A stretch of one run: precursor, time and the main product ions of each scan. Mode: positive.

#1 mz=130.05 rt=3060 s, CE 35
Mz 129.82 Int 999; Mz 83.87 Int 249

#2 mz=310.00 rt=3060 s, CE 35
Mz 309.86 Int 999; Mz 292.03 Int 221; Mz 281.93 Int 837; Mz 267.84 Int 367; Mz 247.02 Int 51; Mz 245.96 Int 255; Mz 243.98 Int 147; Mz 203.88 Int 80

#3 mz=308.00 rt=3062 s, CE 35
Mz 307.95 Int 999; Mz 291.08 Int 33; Mz 290.03 Int 67; Mz 279.91 Int 715; Mz 265.86 Int 315; Mz 244.98 Int 63; Mz 243.94 Int 429; Mz 209.05 Int 31
Mz 208.05 Int 43; Mz 201.89 Int 88

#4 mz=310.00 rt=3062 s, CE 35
Mz 309.94 Int 999; Mz 292.05 Int 160; Mz 281.92 Int 784; Mz 267.85 Int 353; Mz 246.04 Int 309; Mz 245.25 Int 32; Mz 243.95 Int 122; Mz 203.80 Int 68
Mz 201.82 Int 38

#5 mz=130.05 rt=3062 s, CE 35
Mz 129.87 Int 999; Mz 83.83 Int 252

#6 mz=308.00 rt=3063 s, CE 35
Mz 307.93 Int 999; Mz 291.03 Int 44; Mz 290.06 Int 57; Mz 279.91 Int 768; Mz 265.82 Int 322; Mz 245.04 Int 54; Mz 243.92 Int 417; Mz 208.92 Int 36
Mz 207.88 Int 32; Mz 201.87 Int 104

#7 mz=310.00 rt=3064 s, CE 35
Mz 309.90 Int 999; Mz 292.11 Int 147; Mz 281.93 Int 853; Mz 267.83 Int 360; Mz 245.94 Int 298; Mz 245.24 Int 34; Mz 243.94 Int 140; Mz 203.99 Int 73

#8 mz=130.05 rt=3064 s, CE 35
Mz 129.84 Int 999; Mz 83.79 Int 259

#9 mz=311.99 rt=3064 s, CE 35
Mz 311.95 Int 999; Mz 295.10 Int 69; Mz 294.09 Int 149; Mz 283.84 Int 937; Mz 271.01 Int 79; Mz 269.81 Int 428; Mz 267.08 Int 41; Mz 266.28 Int 48
Mz 248.00 Int 185; Mz 247.16 Int 64; Mz 245.95 Int 282; Mz 211.01 Int 42; Mz 205.87 Int 49; Mz 203.87 Int 65; Mz 113.86 Int 43

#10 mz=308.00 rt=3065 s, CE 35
Mz 307.90 Int 999; Mz 291.19 Int 52; Mz 290.10 Int 71; Mz 279.91 Int 803; Mz 265.85 Int 395; Mz 245.06 Int 71; Mz 243.88 Int 478; Mz 207.93 Int 47
Mz 201.83 Int 131

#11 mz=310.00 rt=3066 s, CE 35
Mz 309.85 Int 999; Mz 292.06 Int 181; Mz 281.95 Int 884; Mz 267.88 Int 323; Mz 247.05 Int 42; Mz 245.98 Int 265; Mz 243.92 Int 166; Mz 203.96 Int 79
Mz 201.92 Int 39

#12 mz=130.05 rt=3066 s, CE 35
Mz 129.83 Int 999; Mz 83.80 Int 248

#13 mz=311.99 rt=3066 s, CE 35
Mz 311.91 Int 999; Mz 295.00 Int 58; Mz 294.07 Int 231; Mz 283.90 Int 984; Mz 270.94 Int 66; Mz 269.80 Int 401; Mz 267.01 Int 64; Mz 248.07 Int 153
Mz 247.05 Int 51; Mz 245.85 Int 335; Mz 210.93 Int 43; Mz 205.86 Int 53; Mz 203.93 Int 45; Mz 113.84 Int 96

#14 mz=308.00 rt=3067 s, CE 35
Mz 307.90 Int 999; Mz 291.22 Int 41; Mz 290.15 Int 76; Mz 279.89 Int 809; Mz 265.90 Int 369; Mz 244.93 Int 81; Mz 243.94 Int 441; Mz 208.99 Int 33
Mz 201.84 Int 130

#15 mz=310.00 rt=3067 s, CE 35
Mz 309.88 Int 999; Mz 292.06 Int 188; Mz 282.00 Int 829; Mz 267.90 Int 352; Mz 245.99 Int 284; Mz 245.28 Int 36; Mz 243.92 Int 119; Mz 203.90 Int 67
Mz 201.86 Int 55

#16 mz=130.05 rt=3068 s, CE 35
Mz 129.83 Int 999; Mz 83.78 Int 249

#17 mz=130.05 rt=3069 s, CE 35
Mz 129.87 Int 999; Mz 101.87 Int 10; Mz 83.86 Int 232

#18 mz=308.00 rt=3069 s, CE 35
Mz 307.93 Int 999; Mz 291.06 Int 53; Mz 290.03 Int 79; Mz 279.89 Int 907; Mz 265.83 Int 402; Mz 244.95 Int 79; Mz 243.91 Int 514; Mz 208.06 Int 38
Mz 201.91 Int 106

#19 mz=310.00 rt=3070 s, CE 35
Mz 309.84 Int 999; Mz 292.03 Int 192; Mz 281.92 Int 820; Mz 267.91 Int 354; Mz 246.96 Int 51; Mz 245.93 Int 280; Mz 244.00 Int 153; Mz 203.82 Int 79

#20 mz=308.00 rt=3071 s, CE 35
Mz 307.93 Int 999; Mz 290.98 Int 50; Mz 289.99 Int 72; Mz 279.91 Int 821; Mz 265.84 Int 342; Mz 244.98 Int 63; Mz 243.94 Int 405; Mz 209.06 Int 45
Mz 207.94 Int 39; Mz 201.85 Int 120

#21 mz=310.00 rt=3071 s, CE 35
Mz 309.88 Int 999; Mz 291.97 Int 273; Mz 281.90 Int 780; Mz 267.84 Int 369; Mz 247.04 Int 38; Mz 245.91 Int 287; Mz 244.03 Int 151; Mz 209.01 Int 32
Mz 208.05 Int 38; Mz 203.91 Int 81; Mz 201.85 Int 47

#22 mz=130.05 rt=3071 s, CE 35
Mz 129.82 Int 999; Mz 83.78 Int 248

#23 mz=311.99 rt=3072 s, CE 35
Mz 311.99 Int 999; Mz 294.90 Int 69; Mz 293.99 Int 138; Mz 283.98 Int 908; Mz 270.89 Int 69; Mz 269.81 Int 443; Mz 266.22 Int 45; Mz 247.97 Int 146
Mz 247.11 Int 54; Mz 245.87 Int 345; Mz 205.86 Int 54; Mz 203.79 Int 68

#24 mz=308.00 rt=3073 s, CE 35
Mz 307.93 Int 999; Mz 291.10 Int 33; Mz 290.10 Int 72; Mz 279.89 Int 745; Mz 265.89 Int 360; Mz 244.96 Int 61; Mz 243.96 Int 396; Mz 208.97 Int 35
Mz 207.96 Int 45; Mz 201.98 Int 102; Mz 174.96 Int 30

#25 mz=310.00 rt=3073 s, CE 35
Mz 309.87 Int 999; Mz 292.05 Int 215; Mz 281.93 Int 836; Mz 267.87 Int 342; Mz 245.98 Int 300; Mz 243.97 Int 155; Mz 203.94 Int 70; Mz 201.84 Int 37

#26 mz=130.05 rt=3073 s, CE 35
Mz 129.79 Int 999; Mz 83.78 Int 263

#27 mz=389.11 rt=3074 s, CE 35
Mz 389.11 Int 47; Mz 371.98 Int 79; Mz 370.91 Int 342; Mz 326.18 Int 52; Mz 296.96 Int 999; Mz 280.95 Int 46; Mz 222.82 Int 45; Mz 166.84 Int 83
Mz 148.94 Int 177

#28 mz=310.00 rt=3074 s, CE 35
Mz 309.88 Int 999; Mz 291.99 Int 190; Mz 281.95 Int 840; Mz 267.85 Int 345; Mz 246.97 Int 61; Mz 246.02 Int 308; Mz 243.94 Int 144; Mz 208.09 Int 35
Mz 203.83 Int 65; Mz 201.90 Int 46

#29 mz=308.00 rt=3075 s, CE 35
Mz 307.93 Int 999; Mz 291.10 Int 38; Mz 290.10 Int 79; Mz 279.88 Int 850; Mz 265.83 Int 387; Mz 244.89 Int 58; Mz 243.98 Int 491; Mz 209.05 Int 35
Mz 201.87 Int 134

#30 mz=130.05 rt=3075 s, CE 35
Mz 129.86 Int 999; Mz 83.82 Int 241

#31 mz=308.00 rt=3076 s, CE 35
Mz 307.89 Int 999; Mz 291.12 Int 52; Mz 290.03 Int 72; Mz 279.94 Int 802; Mz 265.83 Int 378; Mz 245.00 Int 75; Mz 243.90 Int 434; Mz 208.99 Int 47
Mz 208.07 Int 39; Mz 201.88 Int 134

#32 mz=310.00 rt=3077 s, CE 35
Mz 309.96 Int 999; Mz 292.03 Int 202; Mz 281.88 Int 798; Mz 267.84 Int 334; Mz 246.99 Int 45; Mz 245.96 Int 273; Mz 243.93 Int 136; Mz 203.94 Int 79

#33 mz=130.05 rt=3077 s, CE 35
Mz 129.84 Int 999; Mz 83.81 Int 264

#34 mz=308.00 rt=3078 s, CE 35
Mz 307.90 Int 999; Mz 291.03 Int 39; Mz 290.03 Int 79; Mz 279.92 Int 756; Mz 265.80 Int 349; Mz 244.99 Int 57; Mz 243.94 Int 432; Mz 208.98 Int 36
Mz 207.87 Int 41; Mz 201.88 Int 92

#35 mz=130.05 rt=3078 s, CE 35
Mz 129.85 Int 999; Mz 83.83 Int 263

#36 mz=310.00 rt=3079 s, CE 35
Mz 309.90 Int 999; Mz 292.05 Int 213; Mz 281.86 Int 802; Mz 267.80 Int 382; Mz 246.94 Int 38; Mz 245.92 Int 280; Mz 243.96 Int 145; Mz 203.87 Int 58
Mz 201.82 Int 37

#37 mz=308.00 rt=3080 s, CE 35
Mz 307.96 Int 999; Mz 291.04 Int 35; Mz 290.08 Int 64; Mz 279.94 Int 825; Mz 265.84 Int 388; Mz 245.04 Int 58; Mz 243.97 Int 422; Mz 201.98 Int 113

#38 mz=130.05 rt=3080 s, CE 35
Mz 129.85 Int 999; Mz 83.81 Int 258

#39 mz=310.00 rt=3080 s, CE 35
Mz 309.87 Int 999; Mz 292.02 Int 211; Mz 281.94 Int 896; Mz 267.92 Int 337; Mz 245.97 Int 266; Mz 245.32 Int 48; Mz 243.95 Int 152; Mz 203.83 Int 86

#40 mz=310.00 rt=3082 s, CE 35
Mz 309.90 Int 999; Mz 292.08 Int 216; Mz 281.87 Int 832; Mz 267.83 Int 392; Mz 245.96 Int 294; Mz 243.91 Int 156; Mz 203.82 Int 86; Mz 201.93 Int 42

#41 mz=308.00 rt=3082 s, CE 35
Mz 307.91 Int 999; Mz 291.16 Int 33; Mz 290.01 Int 83; Mz 279.87 Int 768; Mz 265.92 Int 320; Mz 244.92 Int 70; Mz 243.90 Int 435; Mz 209.08 Int 36
Mz 208.00 Int 46; Mz 201.96 Int 122

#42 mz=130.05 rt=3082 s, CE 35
Mz 129.83 Int 999; Mz 83.82 Int 246

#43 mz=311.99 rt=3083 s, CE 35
Mz 311.93 Int 999; Mz 295.05 Int 47; Mz 294.13 Int 177; Mz 284.00 Int 811; Mz 270.89 Int 65; Mz 269.82 Int 364; Mz 267.06 Int 48; Mz 248.05 Int 173
Mz 246.88 Int 37; Mz 245.93 Int 262; Mz 203.85 Int 87; Mz 114.03 Int 48

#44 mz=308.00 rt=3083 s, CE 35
Mz 307.91 Int 999; Mz 291.14 Int 36; Mz 290.08 Int 73; Mz 279.92 Int 796; Mz 265.86 Int 393; Mz 245.06 Int 61; Mz 243.93 Int 435; Mz 209.08 Int 41
Mz 208.02 Int 34; Mz 201.91 Int 120

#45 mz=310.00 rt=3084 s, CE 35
Mz 309.91 Int 999; Mz 292.02 Int 207; Mz 281.91 Int 804; Mz 267.82 Int 376; Mz 247.00 Int 34; Mz 245.97 Int 286; Mz 243.89 Int 128; Mz 203.93 Int 62
Mz 201.80 Int 35

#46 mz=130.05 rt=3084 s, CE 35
Mz 129.81 Int 999; Mz 83.77 Int 239

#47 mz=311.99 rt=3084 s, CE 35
Mz 311.93 Int 999; Mz 295.01 Int 38; Mz 294.08 Int 160; Mz 283.90 Int 895; Mz 276.03 Int 36; Mz 270.95 Int 63; Mz 269.81 Int 420; Mz 267.08 Int 46
Mz 247.97 Int 129; Mz 246.98 Int 41; Mz 245.99 Int 345; Mz 209.95 Int 36; Mz 205.94 Int 41; Mz 203.81 Int 63; Mz 113.98 Int 62

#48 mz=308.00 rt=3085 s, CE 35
Mz 307.92 Int 999; Mz 291.10 Int 48; Mz 290.17 Int 73; Mz 279.89 Int 873; Mz 265.81 Int 339; Mz 245.09 Int 64; Mz 243.91 Int 465; Mz 209.02 Int 38
Mz 207.93 Int 36; Mz 201.85 Int 120

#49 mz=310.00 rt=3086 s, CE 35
Mz 309.86 Int 999; Mz 292.03 Int 184; Mz 281.96 Int 888; Mz 267.85 Int 354; Mz 247.06 Int 37; Mz 245.97 Int 320; Mz 244.01 Int 167; Mz 203.91 Int 85
Mz 201.94 Int 49

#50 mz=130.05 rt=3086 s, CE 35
Mz 129.88 Int 999; Mz 83.85 Int 274

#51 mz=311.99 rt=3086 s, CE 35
Mz 312.02 Int 945; Mz 294.99 Int 79; Mz 293.98 Int 220; Mz 283.84 Int 999; Mz 270.92 Int 69; Mz 269.82 Int 360; Mz 266.16 Int 47; Mz 248.04 Int 175
Mz 246.01 Int 288; Mz 209.89 Int 44; Mz 203.80 Int 99

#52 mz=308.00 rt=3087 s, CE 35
Mz 307.88 Int 999; Mz 291.12 Int 46; Mz 290.12 Int 78; Mz 279.87 Int 721; Mz 265.85 Int 311; Mz 244.99 Int 54; Mz 243.94 Int 396; Mz 209.01 Int 38
Mz 201.95 Int 100

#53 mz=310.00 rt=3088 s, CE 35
Mz 309.90 Int 999; Mz 292.02 Int 221; Mz 281.87 Int 882; Mz 267.80 Int 367; Mz 247.10 Int 41; Mz 245.94 Int 312; Mz 243.97 Int 141; Mz 203.97 Int 57

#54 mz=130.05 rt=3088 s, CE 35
Mz 129.87 Int 999; Mz 83.83 Int 258

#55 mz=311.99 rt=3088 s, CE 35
Mz 311.96 Int 999; Mz 294.03 Int 288; Mz 283.94 Int 979; Mz 269.81 Int 357; Mz 267.14 Int 57; Mz 247.92 Int 155; Mz 245.92 Int 322; Mz 203.92 Int 104
Mz 113.83 Int 55

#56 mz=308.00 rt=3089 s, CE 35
Mz 307.93 Int 999; Mz 291.13 Int 57; Mz 290.04 Int 61; Mz 279.87 Int 807; Mz 273.15 Int 34; Mz 265.86 Int 354; Mz 245.02 Int 82; Mz 243.93 Int 414
Mz 208.97 Int 45; Mz 201.86 Int 125

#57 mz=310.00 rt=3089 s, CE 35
Mz 309.88 Int 999; Mz 292.03 Int 171; Mz 281.91 Int 744; Mz 267.88 Int 322; Mz 246.97 Int 41; Mz 245.92 Int 282; Mz 243.97 Int 149; Mz 203.84 Int 63
Mz 201.85 Int 35

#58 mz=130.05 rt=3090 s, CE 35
Mz 129.83 Int 999; Mz 83.78 Int 238

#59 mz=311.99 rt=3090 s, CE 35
Mz 311.91 Int 999; Mz 293.96 Int 205; Mz 283.86 Int 767; Mz 270.96 Int 58; Mz 269.72 Int 403; Mz 267.15 Int 34; Mz 253.90 Int 36; Mz 251.98 Int 32
Mz 247.96 Int 200; Mz 247.12 Int 54; Mz 245.88 Int 245; Mz 210.91 Int 38; Mz 205.86 Int 55; Mz 204.07 Int 39; Mz 114.04 Int 39

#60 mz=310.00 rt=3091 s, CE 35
Mz 309.88 Int 999; Mz 292.07 Int 208; Mz 281.92 Int 825; Mz 267.83 Int 383; Mz 247.03 Int 43; Mz 245.84 Int 310; Mz 243.97 Int 144; Mz 203.93 Int 60
Mz 201.94 Int 38

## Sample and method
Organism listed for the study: Solanum lycopersicum
Instrument: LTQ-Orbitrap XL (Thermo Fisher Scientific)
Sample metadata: tissue: fruit; organism: Solanum lycopersicum; dev stage: stage 4 fruit
Title: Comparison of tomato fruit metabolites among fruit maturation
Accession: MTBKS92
